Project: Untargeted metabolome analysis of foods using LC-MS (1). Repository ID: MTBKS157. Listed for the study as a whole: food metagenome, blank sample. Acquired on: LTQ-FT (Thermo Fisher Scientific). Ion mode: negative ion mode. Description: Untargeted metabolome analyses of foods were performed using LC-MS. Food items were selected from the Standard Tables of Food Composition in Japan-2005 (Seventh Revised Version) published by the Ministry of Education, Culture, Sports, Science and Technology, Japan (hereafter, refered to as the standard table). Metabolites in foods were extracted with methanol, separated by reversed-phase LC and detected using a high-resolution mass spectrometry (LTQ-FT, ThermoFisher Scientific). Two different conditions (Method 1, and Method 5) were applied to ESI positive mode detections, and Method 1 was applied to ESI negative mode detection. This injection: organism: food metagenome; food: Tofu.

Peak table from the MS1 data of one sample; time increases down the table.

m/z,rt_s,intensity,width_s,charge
1422.637,3375,4.3e4,17,2
613.841,3375,3.7e4,13,-
1181.557,3375,3.2e4,17,1
1379.133,3375,3.2e4,13,1
1339.612,3375,2.6e4,13,2
1356.633,3375,2.1e4,13,2
424.971,3375,1.9e4,9,-
1287.600,3375,1.8e4,15,2
846.345,3375,1.7e4,13,2
1152.569,3375,1.7e4,11,2
963.476,3377,4.5e4,20,1
591.136,3377,2.8e4,26,1
552.457,3377,2.6e4,9,-
394.615,3377,2.3e4,22,-
714.300,3377,1.7e4,20,-
1016.501,3379,3.8e4,11,2
973.467,3379,2.1e4,17,1
1125.885,3379,1.9e4,24,-
696.311,3381,8.9e4,20,-
690.558,3381,4.4e4,20,-
964.836,3381,4.4e4,22,-
613.831,3381,4.2e4,16,-
962.256,3381,4.0e4,22,-
843.105,3381,3.9e4,27,-
1313.115,3381,3.8e4,17,1
614.744,3381,3.8e4,22,-
789.204,3381,3.6e4,16,-
562.955,3381,3.6e4,24,-
750.211,3381,3.4e4,24,-
967.429,3381,3.3e4,22,-
612.651,3381,3.2e4,24,-
737.302,3381,3.0e4,22,2
1124.127,3381,3.0e4,22,-
1120.627,3381,3.0e4,22,-
517.721,3381,2.9e4,24,-
562.076,3381,2.9e4,24,-
959.690,3381,2.9e4,22,-
1440.564,3381,2.9e4,22,1
519.215,3381,2.7e4,22,1
747.096,3381,2.7e4,22,-
560.326,3381,2.7e4,22,-
561.200,3381,2.7e4,27,-
748.650,3381,2.6e4,24,-
552.450,3381,2.5e4,22,-
1127.650,3381,2.5e4,22,-
1122.375,3381,2.4e4,24,-
516.977,3381,2.3e4,27,-
847.074,3381,2.2e4,22,-
481.137,3381,2.2e4,26,-
1395.534,3381,2.0e4,13,-
610.572,3381,2.0e4,26,-
563.837,3381,1.9e4,27,-
675.306,3381,1.9e4,25,2
1320.117,3381,1.9e4,12,-
1394.308,3381,1.7e4,11,-
424.963,3381,1.7e4,27,-
1393.986,3381,1.7e4,13,-
845.085,3381,1.7e4,22,-
394.610,3381,1.7e4,27,-
460.377,3381,1.6e4,22,-
966.131,3381,1.6e4,24,-
518.467,3381,1.6e4,24,-
1429.612,3384,7.3e4,18,1
690.551,3384,4.0e4,13,-
677.026,3384,2.8e4,22,-
675.755,3384,2.6e4,22,-
394.604,3384,2.1e4,13,-
424.957,3384,2.1e4,13,-
673.227,3384,2.0e4,27,-
846.078,3384,1.8e4,22,-
1435.644,3386,4.5e4,12,1
1232.582,3386,4.0e4,25,1
613.811,3386,2.4e4,16,-
690.537,3386,2.1e4,16,-
1182.069,3386,2.0e4,14,-
552.435,3386,1.6e4,30,-
1175.569,3388,5.5e4,14,2
1439.561,3388,4.6e4,20,-
1270.575,3388,2.3e4,12,2
957.510,3391,4.4e4,16,1
1245.595,3391,4.4e4,18,1
1183.058,3391,3.3e4,24,2
1204.571,3393,5.3e4,17,2
1119.561,3393,3.0e4,17,1
993.486,3393,2.0e4,24,1
1226.077,3393,1.7e4,9,-
1015.514,3395,5.1e4,17,1
943.493,3395,2.7e4,20,1
613.120,3395,2.3e4,57,-
897.487,3398,5.7e4,15,1
1043.508,3398,4.5e4,17,1
1051.491,3398,2.5e4,15,1
1033.487,3398,1.9e4,13,1
989.500,3398,1.6e4,17,-
971.489,3400,4.1e4,17,1
1335.626,3400,2.2e4,13,1
733.310,3405,1.6e4,15,2
955.492,3410,8.6e4,14,1
991.469,3410,5.5e4,17,1
616.327,3415,4.9e4,29,1
1271.610,3415,2.2e4,14,1
1327.600,3417,1.6e4,14,1
635.299,3417,1.6e4,19,2
1123.545,3420,3.5e4,22,2
637.250,3420,2.2e4,17,1
1201.567,3422,4.0e4,12,1
847.425,3422,1.5e4,15,1
1094.543,3425,1.0e5,15,2
987.519,3425,2.4e4,17,1
729.304,3425,1.9e4,17,2
989.535,3425,1.8e4,17,1
1167.570,3425,1.8e4,27,2
688.313,3427,5.0e4,17,-
1423.568,3427,2.7e4,21,1
1015.477,3427,1.7e4,30,1
631.278,3430,4.2e4,16,1
690.552,3430,1.6e4,32,-
1413.614,3432,3.6e4,14,1
1005.519,3432,2.6e4,19,1
508.209,3432,2.4e4,18,1
545.167,3432,1.7e4,21,1
1440.637,3432,1.6e4,14,1
1406.642,3434,9.4e4,11,2
1436.144,3434,8.4e4,9,1
1409.627,3434,4.5e4,13,1
704.308,3434,3.8e4,18,2
1399.634,3434,2.7e4,11,2
1370.632,3434,2.2e4,13,2
1471.617,3434,2.2e4,15,1
1362.633,3436,2.0e4,8,2
1391.615,3436,1.9e4,15,-
1436.569,3436,1.6e4,15,1
597.292,3438,4.7e4,13,1
985.469,3441,2.8e4,15,1
1199.589,3443,9.3e4,15,1
1288.613,3443,2.2e4,18,2
1332.621,3445,3.4e4,16,2
1303.618,3445,3.4e4,15,2
1290.623,3445,2.4e4,20,1
1229.543,3445,1.8e4,14,1
1103.488,3447,6.3e4,21,1
1265.576,3450,6.7e4,16,1
1139.466,3450,4.7e4,19,1
1101.553,3452,3.1e4,12,2
783.321,3452,2.0e4,14,2
927.500,3455,3.4e4,16,1
1133.544,3455,1.6e4,14,1
1009.481,3457,5.9e4,14,1
941.480,3457,2.2e4,11,1
943.532,3459,3.2e4,11,1
1073.521,3459,2.3e4,23,-
1102.541,3461,3.8e4,11,2
987.485,3461,2.9e4,30,1
1001.534,3463,2.7e4,29,1
1405.636,3463,2.1e4,14,1
725.316,3463,2.0e4,14,2
1451.641,3466,2.4e4,14,1
690.559,3468,2.1e4,18,-
613.837,3468,2.0e4,14,-
613.849,3468,2.0e4,14,-
1436.145,3471,8.6e4,18,1
1018.490,3471,7.3e4,23,1
994.470,3471,6.5e4,23,1
1101.425,3471,2.2e4,20,1
1093.494,3471,1.9e4,14,2
789.205,3471,1.8e4,35,-
1218.572,3473,7.9e4,14,2
1435.567,3473,2.9e4,18,1
690.542,3473,2.5e4,13,-
1108.541,3475,2.6e4,13,2
613.818,3475,2.6e4,16,-
789.187,3475,2.0e4,14,-
1373.609,3475,1.9e4,16,1
552.441,3475,1.6e4,16,-
827.445,3477,2.8e4,19,1
1465.653,3480,4.6e4,20,1
1145.544,3480,3.5e4,15,1
1117.547,3480,2.9e4,13,1
1362.617,3480,2.8e4,13,2
925.484,3480,2.7e4,15,1
1471.620,3480,2.6e4,20,-
1122.539,3480,2.4e4,13,2
1423.645,3480,1.8e4,11,1
1015.478,3482,9.3e4,13,1
1375.624,3482,3.2e4,15,1
1006.509,3482,2.5e4,15,2
1391.620,3482,2.4e4,13,1
1329.617,3482,2.2e4,13,1
690.571,3484,1.8e4,25,-
1260.583,3486,5.7e4,12,2
1283.584,3486,2.3e4,12,2
888.355,3487,3.3e4,8,2
638.288,3487,2.3e4,17,2
545.131,3490,9.7e4,18,1
499.125,3490,6.2e4,15,1
1231.493,3490,4.3e4,22,-
1325.615,3490,3.1e4,15,2
1349.116,3490,1.7e4,11,2
613.844,3490,1.6e4,16,-
1050.518,3492,5.3e4,14,2
1232.524,3492,3.6e4,17,-
1405.632,3492,2.5e4,18,1
915.462,3497,9.2e4,15,1
1290.105,3497,6.0e4,17,1
1083.541,3497,3.7e4,17,1
1463.634,3497,1.7e4,14,1
696.311,3499,1.0e5,17,-
1108.542,3499,2.0e4,12,2
1031.508,3499,1.9e4,19,1
1348.129,3499,1.8e4,17,2
719.314,3502,7.6e4,17,2
1245.595,3502,5.9e4,17,1
1273.610,3502,2.4e4,12,2
673.308,3502,1.6e4,17,-
1347.624,3504,4.5e4,22,1
993.486,3504,2.9e4,34,1
1383.599,3504,2.7e4,15,1
635.300,3507,2.9e4,19,2
1259.574,3507,2.3e4,16,-
680.298,3507,2.2e4,16,2
1407.642,3507,2.2e4,26,1
1059.505,3507,2.0e4,16,1
1315.600,3509,2.8e4,19,1
1277.584,3509,2.4e4,14,1
811.450,3516,2.8e4,32,1
1202.070,3516,2.2e4,12,1
857.456,3516,2.1e4,14,1
957.510,3518,6.4e4,29,1
1405.632,3521,5.1e4,10,1
1130.049,3521,3.1e4,15,1
553.157,3521,1.6e4,24,1
1375.586,3523,3.5e4,15,1
1311.109,3523,2.2e4,30,-
1493.648,3523,2.1e4,12,1
1317.578,3526,3.8e4,14,1
1311.611,3526,1.7e4,28,-
1057.526,3528,3.8e4,24,1
1238.585,3528,1.8e4,12,2
327.218,3530,3.9e4,24,1
987.484,3530,3.6e4,16,1
973.505,3530,3.3e4,19,1
809.434,3533,3.5e4,22,1
855.440,3533,2.4e4,18,1
1289.583,3537,6.5e4,15,1
1419.648,3537,1.7e4,9,1
1409.628,3540,4.4e4,10,1
1363.623,3540,3.1e4,13,1
1310.607,3540,1.8e4,15,-
1327.601,3540,1.6e4,19,1
1259.576,3541,8.3e4,12,1
1202.072,3541,2.3e4,13,1
1375.624,3541,2.2e4,13,1
1325.616,3541,2.0e4,10,2
1280.092,3543,3.8e4,23,1
1142.559,3543,3.7e4,13,2
1297.603,3543,3.4e4,12,2
1119.521,3543,1.6e4,17,-
1239.579,3546,3.0e4,11,2
1249.570,3548,1.8e4,11,2
1267.558,3550,4.8e4,16,1
1254.583,3550,3.4e4,14,2
615.286,3550,2.1e4,17,-
1259.087,3550,1.7e4,26,-
1301.605,3552,3.2e4,12,2
955.459,3552,2.9e4,15,1
690.577,3552,1.9e4,17,-
613.849,3552,1.7e4,15,-
961.460,3555,8.8e4,19,1
523.147,3555,5.4e4,19,1
974.496,3555,4.0e4,27,1
1371.629,3555,3.6e4,17,1
988.478,3555,2.7e4,19,1
690.561,3555,2.2e4,25,-
613.833,3555,2.2e4,27,-
588.268,3555,2.1e4,13,1
789.209,3555,1.6e4,23,-
552.458,3555,1.5e4,25,-
1179.557,3557,8.6e4,10,2
573.237,3557,6.2e4,19,1
1373.605,3557,4.6e4,15,1
971.450,3557,1.7e4,15,1
1017.493,3560,7.2e4,17,1
1434.130,3560,3.3e4,12,1
1003.513,3562,7.3e4,17,1
327.218,3562,3.9e4,17,1
1389.638,3562,2.0e4,17,1
1258.585,3562,1.6e4,12,-
999.481,3565,8.1e4,17,1
1041.493,3565,3.8e4,15,1
1377.638,3569,8.4e4,19,1
1087.534,3572,2.4e4,12,1
1007.463,3575,4.3e4,15,1
1072.535,3575,2.2e4,17,1
829.495,3575,1.8e4,14,1
1203.561,3579,5.4e4,11,2
985.464,3579,1.8e4,15,1
740.317,3581,2.2e4,36,-
613.826,3583,3.7e4,28,-
519.215,3583,2.9e4,28,-
516.978,3583,2.3e4,26,-
920.729,3583,1.6e4,15,-
962.257,3587,5.5e4,28,-
675.754,3587,3.5e4,28,-
394.606,3587,2.3e4,22,-
424.959,3587,2.2e4,32,-
552.441,3587,2.0e4,37,-
610.573,3587,1.8e4,30,-
460.372,3587,1.8e4,28,-
1104.879,3587,1.7e4,37,-
763.320,3587,1.6e4,36,-
552.466,3587,1.6e4,10,-
690.540,3589,5.1e4,11,-
613.815,3589,4.6e4,13,-
561.200,3589,4.4e4,28,-
789.182,3589,4.4e4,13,-
1120.629,3589,4.1e4,22,-
967.428,3589,4.1e4,28,-
1127.649,3589,3.6e4,22,-
1122.375,3589,3.3e4,22,-
552.435,3589,3.0e4,26,-
562.076,3589,2.9e4,28,-
560.763,3589,2.6e4,26,-
483.074,3589,2.4e4,26,-
966.130,3589,2.3e4,24,-
1354.016,3589,2.1e4,18,-
1343.906,3589,1.9e4,18,-
613.695,3589,1.9e4,30,-
520.466,3589,1.9e4,22,2
1348.939,3589,1.8e4,18,-
751.777,3589,1.7e4,28,-
518.841,3589,1.7e4,26,-
1460.650,3589,1.6e4,16,-
517.970,3589,1.6e4,20,2
690.572,3592,5.5e4,17,-
750.210,3592,4.7e4,28,-
517.721,3592,4.5e4,28,-
959.692,3592,4.4e4,28,-
612.651,3592,4.0e4,28,-
1124.128,3592,3.9e4,22,-
789.221,3592,3.8e4,13,-
552.460,3592,3.8e4,17,-
677.025,3592,3.3e4,28,-
1125.885,3592,3.1e4,20,-
841.135,3592,2.8e4,24,-
846.077,3592,2.3e4,32,-
615.795,3592,2.3e4,28,-
480.495,3592,2.1e4,24,-
1104.892,3592,2.0e4,11,-
1129.418,3592,1.8e4,18,-
481.781,3592,1.6e4,24,-
539.601,3592,1.6e4,24,-
613.843,3594,5.1e4,22,-
843.105,3594,5.0e4,26,-
614.743,3594,4.5e4,26,-
673.227,3594,4.1e4,26,-
563.837,3594,3.7e4,28,-
560.327,3594,3.3e4,28,-
1458.638,3594,3.0e4,18,2
424.971,3594,3.0e4,16,-
394.616,3594,2.9e4,16,-
674.488,3594,2.5e4,26,-
847.072,3594,2.2e4,28,-
671.971,3594,2.0e4,28,-
839.175,3594,1.8e4,30,-
520.340,3594,1.8e4,22,-
502.233,3594,1.7e4,26,-
481.137,3594,1.7e4,18,-
517.349,3594,1.6e4,28,-
502.239,3594,1.6e4,26,-
690.556,3596,5.9e4,24,-
562.955,3596,5.6e4,28,-
613.831,3596,5.5e4,16,-
964.835,3596,5.4e4,28,-
789.206,3596,4.4e4,12,-
747.097,3596,3.9e4,30,-
552.449,3596,3.8e4,22,-
748.650,3596,3.8e4,28,-
1460.141,3596,3.4e4,16,-
424.964,3596,2.8e4,18,-
394.611,3596,2.7e4,26,-
520.716,3596,2.6e4,28,-
460.377,3596,2.3e4,18,-
450.507,3596,1.7e4,28,-
561.638,3596,1.6e4,30,-
690.539,3599,4.7e4,13,-
1381.055,3599,3.0e4,28,-
394.599,3599,2.3e4,28,-
424.950,3599,2.2e4,30,-
1481.566,3599,2.2e4,30,-
482.104,3599,1.7e4,28,-
789.191,3601,3.4e4,11,-
1104.850,3601,1.8e4,32,-
460.364,3601,1.8e4,26,-
1204.063,3603,9.1e4,13,2
1471.613,3605,2.6e4,30,1
1122.535,3607,6.1e4,15,2
1202.068,3607,1.8e4,10,-
552.462,3607,1.7e4,13,-
973.502,3609,5.4e4,25,1
613.800,3609,2.6e4,15,-
